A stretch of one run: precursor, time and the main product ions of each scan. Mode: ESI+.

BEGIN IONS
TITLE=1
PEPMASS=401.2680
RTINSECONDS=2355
401.264 100
399.064 25
105.075 25
399.362 25
137.046 21
184.076 20
399.135 20
342.274 19
299.917 18
399.389 18
266.937 17
285.221 17
312.298 17
399.278 16
372.348 15
362.908 15
363.917 11
384.342 11
END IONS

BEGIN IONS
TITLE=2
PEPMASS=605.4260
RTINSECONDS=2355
605.423 100
603.402 25
184.071 13
193.139 11
185.065 10
266.187 9
146.119 8
406.727 8
603.502 8
505.853 8
603.574 8
520.511 8
603.460 7
354.121 7
601.919 7
570.864 7
602.422 7
431.999 6
END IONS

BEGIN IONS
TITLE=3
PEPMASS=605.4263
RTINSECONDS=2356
605.422 100
603.409 19
603.453 9
452.839 8
583.005 8
548.319 7
465.215 7
513.670 6
492.503 6
575.233 6
603.901 6
442.540 6
264.271 5
519.305 5
602.387 5
602.480 5
334.341 5
395.155 5
END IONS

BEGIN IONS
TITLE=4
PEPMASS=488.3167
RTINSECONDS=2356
488.314 100
445.273 96
485.357 60
486.358 50
381.132 43
311.283 36
145.991 33
427.248 33
428.271 33
214.101 33
446.275 33
445.308 32
377.415 29
402.260 29
376.897 28
377.303 28
447.317 28
394.430 27
END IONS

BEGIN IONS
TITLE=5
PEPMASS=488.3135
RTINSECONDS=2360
488.313 100
485.328 75
486.457 49
475.958 43
445.387 39
445.309 34
145.098 33
486.264 30
429.303 29
479.187 28
486.497 28
194.997 27
369.261 27
445.262 27
446.276 26
485.388 25
486.396 24
486.813 24
END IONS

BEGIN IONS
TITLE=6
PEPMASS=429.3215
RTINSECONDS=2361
429.316 100
397.309 24
427.303 24
427.222 24
165.090 20
226.945 20
305.813 20
207.026 19
392.851 17
427.098 17
254.153 15
311.293 15
229.242 14
341.990 14
240.236 14
426.490 10
426.318 8
425.862 5
END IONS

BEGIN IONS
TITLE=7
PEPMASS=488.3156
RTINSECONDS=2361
445.266 100
485.351 60
177.001 56
429.328 53
486.331 44
273.052 43
485.382 41
486.366 41
283.983 40
265.269 36
447.255 36
229.136 36
233.121 36
211.927 35
427.271 31
445.318 30
344.126 29
448.250 29
END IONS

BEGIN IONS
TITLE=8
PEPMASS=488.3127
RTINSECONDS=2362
427.243 100
485.306 98
485.379 96
161.882 87
485.114 87
237.106 83
445.274 83
485.342 83
486.336 79
282.966 74
446.262 60
470.333 60
448.159 51
447.271 36
335.815 34
390.251 13
END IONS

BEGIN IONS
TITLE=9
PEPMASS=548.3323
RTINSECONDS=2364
545.359 100
546.407 89
548.339 86
546.355 75
546.319 49
545.798 47
341.303 46
347.188 45
199.101 44
184.065 40
280.203 39
209.111 38
487.269 38
253.263 35
265.136 35
421.243 31
545.868 29
482.284 27
END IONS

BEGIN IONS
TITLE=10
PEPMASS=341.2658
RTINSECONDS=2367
223.242 100
177.886 85
339.197 60
338.334 30
339.142 26
END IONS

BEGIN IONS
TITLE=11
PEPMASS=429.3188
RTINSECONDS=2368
429.317 100
427.306 42
226.949 34
425.328 31
405.431 23
427.032 19
316.192 17
300.877 13
348.915 10
427.192 8
END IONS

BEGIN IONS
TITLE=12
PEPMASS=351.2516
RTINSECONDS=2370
351.252 100
291.203 40
349.276 34
331.302 31
309.202 30
349.187 28
349.321 28
343.282 26
305.260 26
298.183 25
141.155 24
63.939 14
349.154 12
END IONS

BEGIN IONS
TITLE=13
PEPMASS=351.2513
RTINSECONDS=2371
351.251 100
349.177 77
185.070 31
331.300 23
349.262 23
264.276 21
309.199 17
319.290 15
137.046 14
224.167 9
END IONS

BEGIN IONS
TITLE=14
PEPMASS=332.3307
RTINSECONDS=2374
332.328 100
240.257 48
330.248 41
316.183 38
241.275 29
298.124 28
250.907 26
217.116 25
312.251 25
307.334 9
266.001 5
END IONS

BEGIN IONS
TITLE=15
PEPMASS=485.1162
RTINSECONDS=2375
344.336 100
244.150 93
149.036 88
282.239 79
386.198 77
394.235 77
482.308 77
212.005 70
445.273 70
359.267 67
261.184 65
299.172 65
366.214 65
310.311 63
343.314 63
482.387 63
351.242 61
357.164 61
END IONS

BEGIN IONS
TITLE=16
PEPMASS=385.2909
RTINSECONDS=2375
385.290 100
273.029 80
160.122 44
365.316 44
383.348 43
171.109 39
324.316 38
113.969 37
377.224 36
92.986 33
380.805 26
383.276 25
383.020 21
182.125 18
222.179 18
141.862 17
282.276 10
END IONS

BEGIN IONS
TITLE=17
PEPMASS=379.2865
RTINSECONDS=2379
379.282 100
287.241 76
288.245 70
269.224 64
305.240 49
145.099 43
133.099 41
147.112 41
171.121 41
49.043 39
117.066 38
155.086 38
137.135 37
269.255 37
175.144 37
203.178 37
121.097 36
325.256 36
END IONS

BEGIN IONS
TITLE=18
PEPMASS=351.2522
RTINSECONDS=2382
105.069 100
349.171 76
313.297 73
206.175 69
349.318 67
95.079 65
331.298 65
143.108 49
349.184 49
333.208 38
247.037 20
END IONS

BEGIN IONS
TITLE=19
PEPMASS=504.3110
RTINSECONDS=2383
501.346 100
417.306 63
502.397 62
116.154 59
501.788 59
452.721 58
502.327 58
501.846 57
501.292 56
361.267 41
367.274 36
427.305 31
420.224 28
461.231 23
501.196 21
391.250 19
501.935 8
END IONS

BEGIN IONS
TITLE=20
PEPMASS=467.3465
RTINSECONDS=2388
467.345 100
450.397 33
465.230 31
216.225 26
382.758 25
315.716 24
294.328 23
296.326 23
295.310 21
294.307 20
260.213 19
401.299 19
451.373 19
299.085 17
465.323 17
401.265 16
402.253 16
464.303 15
END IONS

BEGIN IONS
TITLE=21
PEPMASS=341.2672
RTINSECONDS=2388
341.269 100
149.134 41
243.115 22
339.217 22
184.077 19
267.233 15
167.962 13
338.357 12
267.890 10
END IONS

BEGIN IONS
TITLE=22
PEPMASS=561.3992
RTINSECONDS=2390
561.393 100
559.381 31
559.329 22
309.231 17
546.534 16
519.391 16
558.343 15
559.505 15
391.411 14
178.173 14
114.040 13
263.275 12
436.337 12
149.039 12
435.309 12
558.531 12
539.689 11
559.142 11
END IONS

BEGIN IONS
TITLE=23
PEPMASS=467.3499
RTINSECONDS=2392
467.346 100
312.318 33
401.270 28
449.341 28
260.170 27
198.871 26
448.319 24
464.322 18
336.729 16
449.914 15
226.941 14
423.264 14
451.362 14
392.279 13
465.231 13
374.280 12
425.316 12
291.158 11
END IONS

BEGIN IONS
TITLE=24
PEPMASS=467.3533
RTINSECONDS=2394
259.112 100
87.870 93
303.061 91
451.362 87
294.315 85
352.998 81
401.238 81
401.266 78
295.309 76
284.174 72
398.328 63
403.280 63
449.332 61
449.122 57
465.359 54
450.315 52
464.305 52
423.244 50
END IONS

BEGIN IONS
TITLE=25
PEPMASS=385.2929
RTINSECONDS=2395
385.291 100
383.360 6
168.872 5
383.325 5
259.100 5
179.172 5
264.318 4
159.105 4
259.917 4
234.066 4
277.112 4
296.246 4
383.252 4
333.879 4
368.251 3
127.987 3
174.140 3
186.181 3
END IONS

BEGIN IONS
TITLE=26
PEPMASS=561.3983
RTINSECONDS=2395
561.400 100
435.307 58
262.253 33
559.382 32
558.479 31
546.526 29
526.306 27
115.080 23
519.830 22
173.134 21
95.100 20
435.365 20
262.137 19
558.389 18
559.495 18
461.371 18
436.295 17
427.263 17
END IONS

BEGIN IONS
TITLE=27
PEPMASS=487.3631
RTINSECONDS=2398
487.363 100
351.252 27
262.884 23
485.792 23
485.398 21
427.316 20
446.257 19
485.352 16
382.243 16
398.865 12
447.035 8
400.248 8
485.516 6
484.574 6
END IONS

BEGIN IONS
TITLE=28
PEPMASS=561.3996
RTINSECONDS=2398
561.397 100
559.373 48
435.304 27
261.130 23
513.376 21
149.066 21
412.804 20
546.528 20
285.292 20
390.262 19
558.479 19
559.535 19
547.337 18
173.124 17
184.892 17
529.335 17
519.422 17
559.427 16
END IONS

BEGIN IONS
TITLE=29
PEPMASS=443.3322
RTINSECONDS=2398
443.332 100
322.257 32
424.423 28
441.277 24
441.321 23
441.293 23
441.337 23
441.306 22
269.042 19
342.358 18
423.351 17
441.399 17
293.215 16
188.036 10
END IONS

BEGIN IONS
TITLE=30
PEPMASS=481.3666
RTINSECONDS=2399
481.368 100
479.284 42
349.180 39
479.371 34
172.859 31
478.222 28
217.070 26
324.270 25
462.230 22
126.946 19
341.310 18
END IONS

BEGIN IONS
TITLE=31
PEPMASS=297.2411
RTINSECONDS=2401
297.240 100
226.950 12
295.217 10
295.074 9
263.126 9
142.830 8
274.033 7
295.139 7
211.143 6
255.108 5
200.250 3
END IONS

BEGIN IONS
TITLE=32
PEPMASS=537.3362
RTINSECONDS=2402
537.334 100
535.279 26
407.278 24
464.268 19
392.785 18
519.501 18
520.344 17
535.323 17
469.303 17
471.257 16
519.315 16
520.484 16
301.127 16
456.138 15
535.427 14
263.130 14
482.306 14
488.835 13
END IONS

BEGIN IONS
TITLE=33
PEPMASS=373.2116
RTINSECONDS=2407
373.213 100
303.710 22
371.271 18
329.187 16
370.406 13
368.926 10
361.180 9
199.160 7
END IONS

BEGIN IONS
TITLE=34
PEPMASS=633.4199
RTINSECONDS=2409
233.203 100
205.151 98
247.834 88
123.122 87
327.184 77
405.165 77
175.115 73
631.511 73
438.296 72
591.297 72
631.413 70
631.446 70
209.115 68
215.153 67
265.276 65
254.261 63
296.196 63
315.176 58
END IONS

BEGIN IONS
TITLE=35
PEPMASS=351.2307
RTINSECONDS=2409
349.183 100
334.942 57
333.259 50
212.191 49
264.276 44
137.039 39
296.261 39
349.237 39
313.311 38
313.283 33
253.147 32
331.302 29
295.215 24
334.007 13
END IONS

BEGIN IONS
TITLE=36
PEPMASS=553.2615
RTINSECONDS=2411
550.396 100
490.031 90
551.360 88
551.394 78
448.251 75
550.616 71
157.056 65
184.066 62
262.250 62
551.619 62
387.729 60
550.324 60
534.509 59
298.331 57
283.267 56
250.247 52
419.201 49
548.334 49
END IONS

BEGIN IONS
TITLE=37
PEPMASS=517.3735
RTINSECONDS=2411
515.385 100
515.831 83
331.891 54
500.283 54
498.350 50
515.358 49
385.307 46
411.291 46
386.286 45
473.283 43
239.144 41
497.423 32
513.314 29
497.334 26
513.075 26
514.423 23
511.774 22
387.291 20
END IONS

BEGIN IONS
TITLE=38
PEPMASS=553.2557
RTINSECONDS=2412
551.631 100
551.356 70
553.251 70
550.632 69
505.406 47
354.704 46
262.265 45
550.710 45
419.167 42
534.816 39
550.596 37
507.316 35
513.367 32
534.476 31
271.291 30
469.280 29
551.424 28
270.303 26
END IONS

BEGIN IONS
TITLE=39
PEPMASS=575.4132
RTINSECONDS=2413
575.411 100
573.391 38
373.198 28
338.191 24
326.120 22
479.340 21
503.338 21
341.931 20
573.359 20
471.324 19
331.159 19
573.484 18
487.331 18
514.232 18
573.265 18
510.362 16
531.272 16
539.360 13
END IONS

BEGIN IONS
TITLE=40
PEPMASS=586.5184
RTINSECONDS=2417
586.518 100
145.068 33
146.988 25
545.484 25
375.313 22
167.002 22
257.241 20
467.264 20
526.481 20
365.265 19
454.089 19
584.188 18
584.390 17
584.468 17
468.408 16
299.301 15
373.209 15
529.328 15
END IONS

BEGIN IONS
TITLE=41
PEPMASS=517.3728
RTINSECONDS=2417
517.380 100
515.373 63
430.303 20
385.290 19
514.311 18
514.424 17
225.047 15
494.090 13
515.421 13
453.107 13
483.950 12
429.281 12
333.281 10
433.493 10
END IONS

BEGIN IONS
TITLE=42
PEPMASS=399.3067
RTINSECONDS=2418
399.308 100
397.308 58
397.259 50
221.227 34
379.318 33
362.049 31
369.251 29
184.058 25
290.176 25
205.989 22
394.746 22
136.068 22
260.087 22
169.178 21
123.128 20
298.256 20
308.888 16
368.247 16
END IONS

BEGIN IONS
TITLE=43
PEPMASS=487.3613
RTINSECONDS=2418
487.358 100
485.346 64
316.957 30
232.123 27
485.312 27
432.173 24
485.385 24
485.110 23
419.299 22
455.085 21
323.154 20
345.142 19
483.998 18
133.108 18
447.330 18
150.971 16
437.069 16
293.768 10
END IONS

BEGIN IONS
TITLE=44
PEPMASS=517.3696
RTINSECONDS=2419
517.374 100
514.351 27
386.286 23
515.438 22
515.358 21
466.250 19
93.996 19
438.051 19
469.342 18
385.292 16
231.921 15
168.119 15
495.704 15
373.209 13
292.760 13
509.838 13
263.259 12
341.271 12
END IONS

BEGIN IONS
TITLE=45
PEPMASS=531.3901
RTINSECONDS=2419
531.389 100
529.347 30
529.454 24
487.336 22
501.430 20
476.206 20
368.284 18
528.397 18
431.288 17
401.259 16
397.206 15
411.299 15
451.312 15
528.553 15
528.667 15
459.229 14
146.164 13
529.234 13
END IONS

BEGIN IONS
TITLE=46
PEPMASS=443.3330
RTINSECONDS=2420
373.205 100
443.335 92
374.212 49
441.321 33
377.269 30
406.337 30
372.317 27
374.272 26
441.292 24
441.199 22
188.063 22
427.271 22
375.212 20
440.308 19
207.138 19
373.265 17
203.210 13
411.113 12
END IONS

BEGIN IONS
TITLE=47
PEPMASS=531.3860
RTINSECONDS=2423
531.387 100
529.255 31
318.155 25
529.364 21
529.399 19
488.277 19
414.224 17
529.303 17
342.197 15
411.727 15
526.439 14
528.408 14
321.184 13
355.155 12
421.231 12
527.051 10
456.392 10
END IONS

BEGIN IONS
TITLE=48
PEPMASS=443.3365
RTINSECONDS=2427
443.333 100
441.320 58
146.983 32
373.214 28
374.206 27
283.819 27
76.102 24
239.069 18
439.311 18
415.434 17
405.885 14
440.312 11
167.861 4
END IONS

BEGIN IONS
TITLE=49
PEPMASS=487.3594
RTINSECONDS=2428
487.356 100
349.325 19
485.395 15
330.201 14
315.143 12
484.356 11
423.228 11
349.399 10
382.266 10
484.325 10
485.437 10
485.336 10
329.356 9
485.104 8
445.258 7
445.783 7
END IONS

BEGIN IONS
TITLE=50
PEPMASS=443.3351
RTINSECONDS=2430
443.339 100
374.215 29
357.278 18
127.855 17
399.230 17
305.153 15
337.205 15
344.772 14
158.852 14
441.309 14
441.356 13
222.159 13
336.077 13
373.231 13
440.325 8
441.511 5
END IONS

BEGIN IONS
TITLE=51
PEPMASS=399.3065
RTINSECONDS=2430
399.304 100
379.318 27
397.305 25
264.273 25
253.251 23
169.123 19
283.250 16
397.279 15
397.444 13
252.084 10
END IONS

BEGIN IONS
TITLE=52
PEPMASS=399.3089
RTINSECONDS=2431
399.304 100
376.661 24
397.174 24
184.071 23
379.302 23
167.071 22
397.317 22
264.269 20
201.123 18
358.162 18
148.103 18
371.178 17
397.332 17
253.247 14
397.289 14
381.310 13
331.091 12
397.067 9
END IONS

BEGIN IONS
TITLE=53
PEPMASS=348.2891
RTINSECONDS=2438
348.285 100
191.160 36
291.230 33
117.133 31
330.118 23
259.103 20
207.218 19
END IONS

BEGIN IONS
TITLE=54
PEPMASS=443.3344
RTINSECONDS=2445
443.335 100
313.025 25
441.289 23
441.350 23
278.278 17
441.389 16
320.190 12
335.953 12
373.230 12
441.255 12
437.787 9
END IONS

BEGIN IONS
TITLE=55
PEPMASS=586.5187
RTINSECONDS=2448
586.518 100
583.261 23
582.860 21
568.969 19
584.854 18
584.401 17
572.337 17
482.707 16
282.277 15
373.900 15
203.173 14
584.354 14
584.984 14
469.126 12
469.892 12
525.381 12
579.921 12
373.965 12
END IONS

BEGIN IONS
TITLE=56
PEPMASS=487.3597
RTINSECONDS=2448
487.363 100
485.337 18
321.144 16
151.149 15
473.287 14
327.681 11
485.284 11
324.976 11
353.261 10
427.247 10
485.253 10
484.273 10
172.136 9
445.263 8
485.393 8
END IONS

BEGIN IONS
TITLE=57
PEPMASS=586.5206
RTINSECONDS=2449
586.519 100
578.668 13
282.277 12
333.142 12
231.107 11
459.302 10
542.024 10
455.882 10
139.072 10
518.300 9
471.727 9
526.334 9
537.013 9
410.771 8
463.364 8
584.658 8
508.186 7
583.819 6
END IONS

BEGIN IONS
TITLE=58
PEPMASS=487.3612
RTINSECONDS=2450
487.357 100
485.377 47
485.323 27
312.210 26
259.078 25
311.185 22
413.298 21
485.503 19
485.349 17
485.280 16
485.153 16
413.735 13
414.168 12
480.077 11
END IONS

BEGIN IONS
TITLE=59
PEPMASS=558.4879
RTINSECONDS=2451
558.482 100
537.261 15
556.352 15
540.450 13
515.320 13
538.432 12
556.582 12
235.126 11
324.710 9
492.380 9
556.981 9
304.289 8
556.455 7
269.258 6
443.288 5
551.191 4
END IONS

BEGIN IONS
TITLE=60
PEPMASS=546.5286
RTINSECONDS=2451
544.521 100
280.253 95
262.246 92
532.143 84
543.427 84
273.174 78
544.424 78
410.158 76
545.009 70
501.391 62
529.481 51
284.312 43
268.133 27
END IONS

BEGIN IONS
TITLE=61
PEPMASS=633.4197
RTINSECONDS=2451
633.424 100
249.926 37
192.146 32
262.246 31
584.268 30
389.913 29
306.196 28
618.600 26
251.144 26
477.314 23
546.504 23
561.344 23
246.140 22
528.338 22
490.299 22
631.457 22
617.621 21
438.287 20
END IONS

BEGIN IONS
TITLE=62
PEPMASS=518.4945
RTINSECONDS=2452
262.256 100
515.367 100
132.142 98
477.335 98
515.320 82
515.243 78
263.255 74
291.023 74
482.327 72
477.262 68
516.356 68
406.197 58
500.500 52
515.492 46
513.102 36
516.300 32
89.076 22
343.065 12
END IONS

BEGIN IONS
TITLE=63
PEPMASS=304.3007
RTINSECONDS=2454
304.301 100
212.228 27
113.846 15
159.116 10
256.050 10
263.204 9
END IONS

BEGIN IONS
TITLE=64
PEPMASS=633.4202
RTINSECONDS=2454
633.418 100
186.130 19
115.108 19
283.264 16
184.076 16
175.139 16
201.990 16
237.100 16
133.085 15
545.710 14
97.102 13
561.491 13
601.383 13
441.298 13
630.387 13
262.253 12
282.284 12
351.242 11
END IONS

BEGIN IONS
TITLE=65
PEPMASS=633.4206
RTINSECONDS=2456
633.417 100
599.847 39
613.142 33
631.401 31
244.804 31
131.108 28
225.130 28
278.206 28
291.230 28
630.385 26
158.084 26
629.308 26
365.116 25
462.371 23
545.371 23
547.516 22
569.330 22
564.529 20
END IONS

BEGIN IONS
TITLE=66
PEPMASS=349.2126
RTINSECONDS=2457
349.208 100
95.082 30
347.182 26
323.142 22
280.135 20
164.066 18
234.153 13
END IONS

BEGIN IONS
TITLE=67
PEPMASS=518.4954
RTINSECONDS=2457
516.351 100
515.433 62
488.340 61
131.094 59
306.149 44
262.256 41
95.986 36
475.290 36
501.402 36
250.249 32
280.258 32
512.519 31
515.352 30
138.121 29
408.319 28
454.421 19
427.393 14
184.070 13
END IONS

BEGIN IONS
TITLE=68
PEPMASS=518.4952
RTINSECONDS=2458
516.357 100
515.358 43
379.316 26
417.044 25
515.987 25
262.251 24
241.102 23
211.149 20
298.344 20
284.163 16
366.202 16
462.011 16
500.477 16
477.491 15
281.265 15
476.717 13
END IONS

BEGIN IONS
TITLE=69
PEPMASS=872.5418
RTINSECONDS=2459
872.542 100
621.484 79
804.552 53
745.460 45
146.981 32
746.495 27
805.563 27
870.583 26
806.564 24
622.533 22
869.591 19
747.478 19
622.487 17
808.559 17
869.532 16
322.229 16
385.286 15
177.152 15
END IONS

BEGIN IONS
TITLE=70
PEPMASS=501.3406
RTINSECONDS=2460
464.331 100
499.381 93
445.338 87
372.256 78
485.309 78
191.146 76
388.164 76
443.326 76
440.375 72
428.221 67
417.033 61
484.290 61
499.347 57
372.202 50
416.972 41
END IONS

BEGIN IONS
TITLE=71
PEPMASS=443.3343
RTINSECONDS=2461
443.332 100
407.000 18
441.263 18
427.350 17
439.737 14
387.251 14
441.360 13
186.027 12
229.143 11
437.131 11
END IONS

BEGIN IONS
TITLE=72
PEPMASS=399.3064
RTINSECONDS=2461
399.307 100
397.308 42
184.068 28
202.117 27
221.215 26
175.139 23
224.138 22
397.195 17
357.203 16
147.111 16
271.734 8
END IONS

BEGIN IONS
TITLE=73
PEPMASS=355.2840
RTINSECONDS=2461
109.102 100
92.116 83
236.042 83
73.087 81
184.065 81
331.303 81
125.000 79
249.104 77
273.839 77
210.165 74
140.096 64
190.998 64
332.304 60
353.242 58
336.336 57
315.225 53
153.966 28
282.715 28
END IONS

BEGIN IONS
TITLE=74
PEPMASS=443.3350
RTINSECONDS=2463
443.333 100
413.160 24
121.098 20
441.352 15
441.306 14
413.261 12
441.703 7
193.800 3
END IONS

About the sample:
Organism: Mus musculus
Acquired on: maXis
Material: brain
Project: Autism MIA mouse model 20140808
MassIVE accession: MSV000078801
